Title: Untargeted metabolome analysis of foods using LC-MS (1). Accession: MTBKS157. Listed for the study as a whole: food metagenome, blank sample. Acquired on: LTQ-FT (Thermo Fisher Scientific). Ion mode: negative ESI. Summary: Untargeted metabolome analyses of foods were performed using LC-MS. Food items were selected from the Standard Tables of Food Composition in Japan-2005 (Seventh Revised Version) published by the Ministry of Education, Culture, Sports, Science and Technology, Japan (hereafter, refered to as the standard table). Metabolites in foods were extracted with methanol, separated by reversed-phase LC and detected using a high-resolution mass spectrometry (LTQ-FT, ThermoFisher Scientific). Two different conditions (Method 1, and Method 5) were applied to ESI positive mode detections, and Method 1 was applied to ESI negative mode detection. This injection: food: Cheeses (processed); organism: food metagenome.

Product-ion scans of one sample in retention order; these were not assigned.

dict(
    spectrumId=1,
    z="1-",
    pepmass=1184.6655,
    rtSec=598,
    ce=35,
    mz=[827.431, 923.158, 924.414, 956.047, 1038.880, 1114.193, 1150.699, 1166.061],
    intensity=[100, 32, 55, 57, 28, 15, 19, 82]
)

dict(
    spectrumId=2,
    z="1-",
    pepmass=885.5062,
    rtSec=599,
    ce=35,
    mz=[264.316, 281.246, 335.369, 410.310, 430.447, 473.464, 474.385, 491.469, 576.448, 602.507, 619.570, 620.448, 695.539, 739.424, 740.259, 838.620, 849.294, 867.470],
    intensity=[8, 4, 3, 3, 4, 10, 33, 100, 7, 31, 10, 67, 9, 80, 2, 3, 4, 29]
)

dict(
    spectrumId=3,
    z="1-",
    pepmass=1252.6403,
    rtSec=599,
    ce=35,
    mz=[520.364, 1106.931, 1178.962, 1235.587],
    intensity=[100, 87, 55, 28]
)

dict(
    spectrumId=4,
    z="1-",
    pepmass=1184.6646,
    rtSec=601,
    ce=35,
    mz=[908.427, 909.580, 918.096, 923.829, 965.406, 1158.100],
    intensity=[36, 20, 25, 70, 100, 25]
)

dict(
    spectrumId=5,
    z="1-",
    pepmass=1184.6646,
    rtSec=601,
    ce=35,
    mz=[667.500, 931.954, 955.060, 1139.186],
    intensity=[91, 100, 32, 93]
)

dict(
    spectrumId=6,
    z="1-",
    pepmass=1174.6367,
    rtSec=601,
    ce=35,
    mz=[464.528, 974.397, 981.068, 1011.639, 1064.548, 1128.351, 1157.643],
    intensity=[28, 100, 42, 61, 44, 12, 47]
)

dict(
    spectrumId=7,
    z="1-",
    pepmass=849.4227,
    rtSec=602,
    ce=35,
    mz=[251.265, 467.221, 485.397, 573.235, 579.404, 597.391, 614.558, 615.360, 622.317, 625.523, 635.067, 712.637, 735.358, 807.562, 813.525, 831.917, 832.616, 833.500],
    intensity=[5, 3, 30, 3, 5, 5, 2, 4, 3, 2, 7, 3, 2, 63, 10, 45, 100, 4]
)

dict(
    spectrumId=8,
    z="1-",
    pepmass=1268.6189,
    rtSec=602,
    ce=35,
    mz=[640.210, 1008.134, 1106.225, 1108.126],
    intensity=[36, 63, 19, 100]
)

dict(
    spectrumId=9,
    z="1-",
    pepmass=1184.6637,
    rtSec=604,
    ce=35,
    mz=[653.125, 816.988, 891.802, 1143.330, 1166.200],
    intensity=[50, 73, 83, 39, 100]
)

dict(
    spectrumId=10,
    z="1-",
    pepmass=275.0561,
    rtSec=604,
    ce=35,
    mz=[127.985, 145.072, 145.986, 155.894, 160.951, 173.913, 183.028, 200.080, 212.075, 225.060, 227.079, 229.019, 230.203, 230.949, 245.033, 247.048, 256.156, 257.238],
    intensity=[14, 21, 3, 24, 3, 4, 5, 2, 8, 9, 16, 100, 9, 5, 3, 17, 71, 32]
)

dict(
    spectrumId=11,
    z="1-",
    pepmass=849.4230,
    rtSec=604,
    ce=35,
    mz=[251.206, 467.258, 485.262, 579.546, 597.419, 603.209, 615.328, 622.503, 635.104, 712.582, 715.521, 778.547, 803.148, 807.526, 813.537, 831.586, 832.482, 833.442],
    intensity=[3, 3, 32, 4, 8, 2, 4, 4, 7, 5, 2, 2, 5, 54, 5, 21, 100, 4]
)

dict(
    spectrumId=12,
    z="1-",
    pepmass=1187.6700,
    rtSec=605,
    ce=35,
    mz=[506.021, 908.952, 933.664, 940.880, 1027.056, 1077.486, 1160.690, 1169.619],
    intensity=[100, 17, 91, 36, 23, 51, 24, 54]
)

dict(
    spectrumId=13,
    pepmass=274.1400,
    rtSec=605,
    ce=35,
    mz=[128.039, 145.094, 159.017, 160.028, 229.101, 230.115, 255.257, 256.161],
    intensity=[16, 10, 2, 1, 4, 6, 19, 100]
)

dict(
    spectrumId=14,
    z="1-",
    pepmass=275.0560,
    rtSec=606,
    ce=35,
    mz=[127.904, 128.981, 145.134, 146.074, 155.927, 158.872, 173.942, 183.054, 212.145, 225.016, 227.099, 229.041, 230.174, 231.169, 243.075, 247.111, 256.124, 257.218],
    intensity=[18, 2, 28, 3, 22, 2, 9, 3, 5, 9, 16, 100, 6, 3, 3, 23, 91, 27]
)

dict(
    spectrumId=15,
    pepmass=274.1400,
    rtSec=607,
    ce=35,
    mz=[128.016, 145.022, 229.082, 230.128, 237.239, 255.188, 256.139],
    intensity=[13, 11, 4, 5, 1, 15, 100]
)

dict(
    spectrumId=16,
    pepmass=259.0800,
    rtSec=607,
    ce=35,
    mz=[139.982, 145.128, 186.935, 196.093, 213.069, 214.056, 215.161, 231.084, 241.163, 242.134],
    intensity=[1, 4, 2, 7, 100, 2, 1, 15, 22, 3]
)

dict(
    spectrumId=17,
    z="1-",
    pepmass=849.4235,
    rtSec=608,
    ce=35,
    mz=[251.183, 345.172, 485.414, 579.403, 597.628, 615.529, 622.408, 625.921, 634.964, 648.429, 715.563, 789.527, 803.254, 807.489, 813.571, 831.594, 832.509, 833.446],
    intensity=[2, 3, 40, 9, 8, 5, 15, 3, 4, 3, 4, 5, 8, 70, 14, 16, 100, 4]
)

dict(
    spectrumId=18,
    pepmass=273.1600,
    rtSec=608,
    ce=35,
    mz=[126.995, 127.910, 145.060, 158.971, 211.224, 229.143, 237.135, 255.123],
    intensity=[2, 3, 3, 6, 4, 10, 5, 100]
)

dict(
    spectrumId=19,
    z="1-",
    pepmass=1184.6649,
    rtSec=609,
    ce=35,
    mz=[791.275, 894.250, 1040.313, 1141.479],
    intensity=[100, 90, 40, 16]
)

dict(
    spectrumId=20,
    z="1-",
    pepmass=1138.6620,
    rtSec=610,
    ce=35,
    mz=[491.481, 517.407, 602.416, 620.455, 631.528, 702.584, 726.597, 727.643, 744.525, 757.665, 885.535, 950.563, 982.586, 992.568, 1078.569, 1096.740, 1120.665, 1121.659],
    intensity=[9, 12, 6, 31, 5, 11, 18, 16, 100, 8, 14, 5, 7, 88, 6, 99, 75, 80]
)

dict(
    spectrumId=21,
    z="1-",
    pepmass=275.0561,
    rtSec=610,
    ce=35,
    mz=[128.046, 129.062, 145.036, 145.977, 155.947, 174.019, 182.992, 212.087, 225.078, 227.026, 229.038, 230.120, 231.054, 238.148, 243.035, 247.118, 256.160, 257.184],
    intensity=[16, 2, 24, 2, 20, 3, 2, 5, 9, 15, 93, 6, 2, 2, 1, 17, 100, 26]
)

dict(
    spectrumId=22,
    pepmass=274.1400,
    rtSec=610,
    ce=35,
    mz=[127.908, 145.135, 212.149, 229.142, 230.210, 237.136, 255.231, 256.175],
    intensity=[16, 11, 1, 3, 6, 1, 22, 100]
)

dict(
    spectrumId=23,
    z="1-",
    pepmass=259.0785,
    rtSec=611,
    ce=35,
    mz=[113.898, 140.000, 145.051, 195.997, 213.043, 214.082, 231.052, 241.126, 242.167],
    intensity=[1, 2, 4, 5, 100, 1, 18, 20, 4]
)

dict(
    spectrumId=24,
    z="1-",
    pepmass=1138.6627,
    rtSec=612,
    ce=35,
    mz=[491.489, 517.415, 602.451, 620.493, 709.558, 726.530, 727.581, 744.589, 757.518, 885.524, 950.534, 982.679, 992.574, 1078.621, 1096.643, 1120.088, 1120.689, 1121.665],
    intensity=[7, 13, 10, 34, 7, 18, 20, 100, 7, 11, 8, 9, 82, 9, 98, 6, 70, 80]
)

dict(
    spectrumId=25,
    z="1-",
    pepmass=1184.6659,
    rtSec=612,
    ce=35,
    mz=[836.427, 912.448, 1088.080, 1117.864, 1118.876, 1165.870],
    intensity=[100, 37, 25, 23, 71, 52]
)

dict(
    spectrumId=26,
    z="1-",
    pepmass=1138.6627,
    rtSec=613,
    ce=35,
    mz=[491.344, 517.444, 620.408, 621.518, 726.806, 727.540, 728.688, 744.524, 745.626, 757.382, 885.575, 992.588, 993.621, 1096.670, 1097.713, 1120.727, 1121.680, 1122.679],
    intensity=[11, 10, 30, 12, 17, 19, 8, 100, 32, 11, 11, 63, 44, 71, 54, 64, 81, 43]
)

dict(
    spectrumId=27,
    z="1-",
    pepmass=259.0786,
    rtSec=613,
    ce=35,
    mz=[139.936, 145.033, 187.078, 195.976, 213.040, 231.090, 241.142, 242.155],
    intensity=[1, 3, 1, 5, 100, 15, 19, 2]
)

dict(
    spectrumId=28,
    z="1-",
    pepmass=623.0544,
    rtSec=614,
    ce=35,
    mz=[233.044, 307.307, 315.190, 333.184, 369.069, 376.337, 395.102, 432.069, 451.273, 461.170, 469.140, 475.991, 477.065, 487.279, 490.143, 576.064, 577.162, 605.180],
    intensity=[9, 2, 13, 18, 10, 3, 2, 12, 11, 12, 100, 35, 4, 6, 14, 5, 10, 5]
)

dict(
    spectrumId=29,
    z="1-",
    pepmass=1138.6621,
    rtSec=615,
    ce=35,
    mz=[491.272, 517.457, 602.515, 619.971, 620.580, 726.550, 727.528, 744.618, 757.496, 885.629, 950.612, 982.687, 992.609, 1078.580, 1096.190, 1096.824, 1120.643, 1121.681],
    intensity=[10, 11, 6, 8, 24, 13, 13, 100, 10, 11, 5, 10, 86, 8, 11, 82, 73, 74]
)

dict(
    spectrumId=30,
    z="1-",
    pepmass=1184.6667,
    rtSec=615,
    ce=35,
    mz=[811.319, 840.380, 843.608, 1118.120, 1139.718, 1155.259],
    intensity=[46, 38, 21, 28, 9, 100]
)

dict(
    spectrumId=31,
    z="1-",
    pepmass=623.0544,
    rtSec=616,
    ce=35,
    mz=[233.005, 289.113, 315.175, 333.089, 369.035, 432.039, 451.126, 461.203, 469.163, 476.002, 477.095, 487.121, 490.068, 525.249, 555.014, 576.094, 577.105, 605.315],
    intensity=[13, 2, 14, 16, 4, 8, 13, 7, 100, 26, 4, 7, 13, 3, 5, 3, 9, 4]
)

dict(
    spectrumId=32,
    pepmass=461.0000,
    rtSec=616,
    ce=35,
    mz=[152.987, 171.022, 232.955, 288.985, 292.852, 307.120, 314.366, 315.266, 325.058, 369.114, 387.251, 392.159, 393.249, 414.298, 415.101, 424.485, 442.284, 442.966],
    intensity=[26, 6, 32, 19, 11, 100, 6, 14, 2, 9, 2, 13, 7, 6, 4, 3, 2, 6]
)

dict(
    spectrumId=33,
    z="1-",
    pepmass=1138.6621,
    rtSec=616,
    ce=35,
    mz=[491.510, 517.465, 620.446, 621.566, 726.559, 727.503, 744.562, 745.528, 885.544, 886.540, 982.602, 992.619, 993.654, 1096.648, 1097.775, 1120.707, 1121.650, 1122.679],
    intensity=[10, 14, 33, 12, 13, 27, 96, 44, 14, 9, 9, 78, 59, 84, 71, 73, 100, 42]
)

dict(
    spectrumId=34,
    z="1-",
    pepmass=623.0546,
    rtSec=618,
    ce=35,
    mz=[233.028, 261.006, 315.114, 333.106, 369.048, 386.996, 451.047, 461.127, 469.163, 476.017, 486.548, 487.266, 489.975, 554.247, 555.112, 576.113, 577.108, 605.125],
    intensity=[7, 8, 17, 20, 8, 5, 9, 11, 100, 15, 4, 5, 5, 9, 11, 4, 15, 4]
)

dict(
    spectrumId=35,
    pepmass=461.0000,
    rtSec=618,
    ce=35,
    mz=[152.994, 170.970, 233.049, 289.011, 292.897, 307.021, 315.232, 323.121, 325.114, 369.071, 371.378, 392.217, 393.085, 414.327, 415.121, 417.328, 442.530, 443.226],
    intensity=[15, 4, 33, 14, 23, 100, 9, 3, 6, 12, 1, 11, 23, 3, 3, 2, 4, 7]
)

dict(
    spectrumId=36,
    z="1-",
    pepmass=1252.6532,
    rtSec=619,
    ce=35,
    mz=[822.736, 841.630, 978.030, 999.422, 1013.648, 1097.197, 1098.335, 1141.771, 1184.122],
    intensity=[18, 24, 34, 10, 25, 11, 10, 100, 12]
)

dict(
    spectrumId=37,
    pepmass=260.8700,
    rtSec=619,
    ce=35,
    mz=[131.035, 144.054, 145.097, 155.994, 158.883, 197.018, 198.176, 213.267, 214.113, 215.063, 216.022, 232.119, 233.066, 242.198, 243.189],
    intensity=[2, 1, 5, 2, 100, 3, 2, 4, 28, 36, 2, 3, 3, 9, 2]
)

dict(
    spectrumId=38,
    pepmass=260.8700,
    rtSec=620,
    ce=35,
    mz=[145.160, 158.838, 192.915, 213.136, 214.096, 215.034, 215.967, 230.103, 231.961, 233.037, 242.231, 243.141],
    intensity=[2, 100, 2, 1, 14, 19, 2, 2, 3, 3, 7, 1]
)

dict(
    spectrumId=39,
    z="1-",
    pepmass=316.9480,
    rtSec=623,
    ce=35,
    mz=[112.926, 180.871, 248.947],
    intensity=[6, 15, 100]
)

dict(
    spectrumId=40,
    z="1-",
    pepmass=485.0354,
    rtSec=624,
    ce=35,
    mz=[181.011, 213.085, 248.735, 281.012, 316.686, 329.180, 331.106, 348.981, 393.114, 394.464, 395.327, 402.722, 416.877, 446.165, 467.319, 468.206],
    intensity=[3, 10, 6, 7, 7, 1, 7, 69, 2, 3, 2, 2, 100, 3, 3, 2]
)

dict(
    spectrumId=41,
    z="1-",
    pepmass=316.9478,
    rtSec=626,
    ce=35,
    mz=[112.928, 180.955, 248.865],
    intensity=[5, 18, 100]
)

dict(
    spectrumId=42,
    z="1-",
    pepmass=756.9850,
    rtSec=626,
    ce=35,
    mz=[249.011, 417.021, 459.770, 485.192, 537.501, 552.750, 588.828, 620.754, 628.904, 672.053, 689.222, 705.913, 738.175],
    intensity=[1, 3, 2, 4, 2, 8, 100, 19, 13, 4, 16, 2, 2]
)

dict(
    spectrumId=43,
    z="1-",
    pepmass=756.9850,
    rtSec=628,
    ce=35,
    mz=[317.160, 484.941, 552.789, 588.738, 620.774, 628.712, 683.589, 687.031, 688.843, 702.462, 738.883],
    intensity=[2, 28, 19, 100, 88, 4, 4, 11, 26, 11, 4]
)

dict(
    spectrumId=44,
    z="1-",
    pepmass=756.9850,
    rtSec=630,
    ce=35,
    mz=[348.883, 485.037, 492.413, 520.607, 553.066, 588.955, 620.764, 688.307, 688.972, 739.353],
    intensity=[10, 31, 4, 3, 9, 59, 100, 21, 79, 9]
)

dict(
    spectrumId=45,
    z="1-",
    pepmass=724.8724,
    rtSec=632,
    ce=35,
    mz=[249.021, 316.844, 384.775, 452.836, 496.222, 520.743, 588.673, 656.171, 656.815],
    intensity=[1, 7, 4, 32, 1, 21, 100, 9, 23]
)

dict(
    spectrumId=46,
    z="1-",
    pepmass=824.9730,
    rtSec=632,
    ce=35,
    mz=[316.746, 484.779, 552.946, 620.861, 632.046, 657.049, 686.382, 688.844, 756.651, 774.763, 778.953],
    intensity=[9, 7, 38, 30, 24, 41, 38, 21, 100, 23, 7]
)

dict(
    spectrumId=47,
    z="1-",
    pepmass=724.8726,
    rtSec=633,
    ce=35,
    mz=[248.945, 316.914, 384.847, 452.726, 520.686, 588.671, 656.085, 656.782],
    intensity=[1, 7, 5, 35, 22, 100, 5, 21]
)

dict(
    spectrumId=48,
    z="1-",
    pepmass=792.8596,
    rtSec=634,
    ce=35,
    mz=[317.041, 384.276, 520.648, 588.485, 641.020, 656.774, 680.072, 724.049, 724.730, 745.998, 747.368],
    intensity=[5, 6, 15, 8, 4, 76, 2, 9, 100, 6, 8]
)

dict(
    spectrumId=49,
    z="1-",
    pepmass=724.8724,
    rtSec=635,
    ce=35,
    mz=[248.967, 316.828, 384.876, 452.726, 520.695, 588.646, 656.017, 656.657],
    intensity=[1, 6, 5, 31, 23, 100, 3, 23]
)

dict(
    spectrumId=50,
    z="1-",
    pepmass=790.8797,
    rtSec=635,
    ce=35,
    mz=[248.945, 384.932, 452.773, 520.632, 556.064, 588.570, 654.887, 656.660, 708.652, 719.021, 722.752, 724.124, 724.770, 747.091],
    intensity=[4, 18, 8, 50, 7, 59, 4, 100, 6, 4, 6, 16, 86, 3]
)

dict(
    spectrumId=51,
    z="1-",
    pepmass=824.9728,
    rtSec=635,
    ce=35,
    mz=[416.951, 452.983, 484.747, 553.245, 588.563, 620.848, 626.365, 656.896, 688.255, 689.122, 730.923, 756.425],
    intensity=[48, 25, 53, 19, 52, 46, 11, 27, 39, 91, 48, 100]
)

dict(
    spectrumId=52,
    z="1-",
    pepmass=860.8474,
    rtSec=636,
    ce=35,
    mz=[420.929, 452.659, 453.263, 520.572, 588.641, 589.329, 655.122, 656.545, 721.980, 722.858, 724.549, 792.646, 813.771, 823.842],
    intensity=[1, 20, 3, 19, 60, 2, 2, 15, 2, 2, 100, 68, 9, 3]
)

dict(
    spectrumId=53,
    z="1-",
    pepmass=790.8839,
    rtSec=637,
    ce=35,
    mz=[316.745, 384.936, 518.451, 520.586, 589.074, 599.548, 654.945, 656.589, 718.840, 722.946, 723.956, 724.685],
    intensity=[2, 9, 3, 25, 30, 11, 2, 100, 3, 6, 14, 37]
)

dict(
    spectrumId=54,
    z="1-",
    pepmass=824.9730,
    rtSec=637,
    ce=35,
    mz=[452.520, 552.837, 621.226, 656.497, 689.069, 756.965],
    intensity=[6, 61, 5, 5, 100, 67]
)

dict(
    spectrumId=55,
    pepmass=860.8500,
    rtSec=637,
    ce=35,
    mz=[393.216, 452.806, 520.570, 588.844, 656.535, 724.764, 792.898, 815.231],
    intensity=[21, 11, 4, 46, 37, 100, 50, 15]
)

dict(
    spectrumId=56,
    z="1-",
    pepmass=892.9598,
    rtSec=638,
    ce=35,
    mz=[452.499, 454.550, 484.593, 529.308, 620.938, 688.910, 712.582, 725.435, 756.650, 824.716, 846.881, 876.576],
    intensity=[21, 9, 17, 32, 50, 47, 15, 6, 54, 100, 20, 37]
)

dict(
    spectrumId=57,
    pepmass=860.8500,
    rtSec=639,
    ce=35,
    mz=[316.967, 520.083, 588.749, 655.970, 724.457, 750.688, 791.791, 792.677, 814.392],
    intensity=[6, 5, 16, 13, 24, 9, 47, 100, 7]
)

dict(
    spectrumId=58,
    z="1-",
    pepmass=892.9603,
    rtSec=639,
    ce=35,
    mz=[317.020, 484.671, 560.170, 588.434, 620.832, 656.643, 688.863, 756.689, 824.791, 847.033, 851.505, 873.393, 876.343],
    intensity=[29, 10, 6, 8, 14, 25, 48, 100, 20, 24, 12, 49, 19]
)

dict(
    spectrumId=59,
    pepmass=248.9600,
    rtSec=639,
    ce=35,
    mz=[112.889, 180.863],
    intensity=[100, 21]
)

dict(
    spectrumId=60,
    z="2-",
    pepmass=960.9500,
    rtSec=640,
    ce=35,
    mz=[689.073, 824.950, 892.558, 915.517, 1643.650, 1740.432, 1763.969],
    intensity=[13, 17, 100, 8, 4, 25, 6]
)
